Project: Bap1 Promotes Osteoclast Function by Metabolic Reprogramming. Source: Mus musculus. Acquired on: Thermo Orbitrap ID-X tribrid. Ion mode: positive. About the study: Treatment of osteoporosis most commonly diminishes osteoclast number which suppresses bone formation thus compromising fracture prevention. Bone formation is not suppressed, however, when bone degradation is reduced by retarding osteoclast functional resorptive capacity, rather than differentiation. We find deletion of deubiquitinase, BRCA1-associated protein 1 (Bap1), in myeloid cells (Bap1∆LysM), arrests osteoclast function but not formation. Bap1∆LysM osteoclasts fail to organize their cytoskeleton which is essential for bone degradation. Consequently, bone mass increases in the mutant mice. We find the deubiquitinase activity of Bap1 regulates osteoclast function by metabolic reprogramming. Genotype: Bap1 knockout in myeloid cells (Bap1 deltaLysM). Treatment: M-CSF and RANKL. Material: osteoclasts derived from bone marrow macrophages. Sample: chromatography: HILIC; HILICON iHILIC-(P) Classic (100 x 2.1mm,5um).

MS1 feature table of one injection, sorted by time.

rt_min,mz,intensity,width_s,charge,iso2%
10.72,236.950,5.0e3,35,-,-
10.72,142.086,5.0e3,19,-,-
10.72,209.154,4.8e3,17,-,-
10.72,137.065,3.8e3,21,-,-
10.72,156.102,3.8e3,13,-,-
10.72,89.060,3.3e3,23,-,-
10.72,351.083,3.3e3,10,-,-
10.72,190.097,2.8e3,25,-,-
10.75,171.113,6.0e4,75,-,-
10.75,337.899,4.8e4,12,-,-
10.75,173.479,1.8e4,25,-,-
10.75,214.640,1.6e4,17,-,-
10.75,133.097,9.6e3,21,-,-
10.75,175.128,7.7e3,15,-,-
10.75,111.080,6.6e3,19,-,-
10.75,433.032,6.3e3,15,-,-
10.75,181.122,5.0e3,54,-,-
10.75,162.103,4.8e3,102,-,-
10.75,392.915,4.3e3,54,-,-
10.75,161.082,4.3e3,56,-,-
10.75,114.068,3.8e3,12,-,-
10.75,169.076,3.3e3,56,-,-
10.75,193.144,3.0e3,15,-,-
10.75,195.113,2.4e3,15,-,-
10.78,252.163,1.4e4,12,-,-
10.78,395.047,1.2e4,17,-,-
10.78,152.107,8.3e3,71,-,-
10.78,177.096,6.1e3,61,-,-
10.78,342.854,4.0e3,10,-,-
10.78,124.041,3.7e3,50,-,-
10.78,139.112,3.4e3,46,-,-
10.78,254.175,3.2e3,35,-,-
10.78,183.102,3.2e3,63,-,-
10.78,271.227,3.2e3,65,-,-
10.78,119.086,3.0e3,27,-,-
10.78,166.123,2.8e3,13,-,-
10.78,134.118,2.4e3,21,-,-
10.81,189.135,2.3e4,11,-,-
10.81,164.067,9.2e3,119,-,-
10.81,258.920,9.0e3,52,-,-
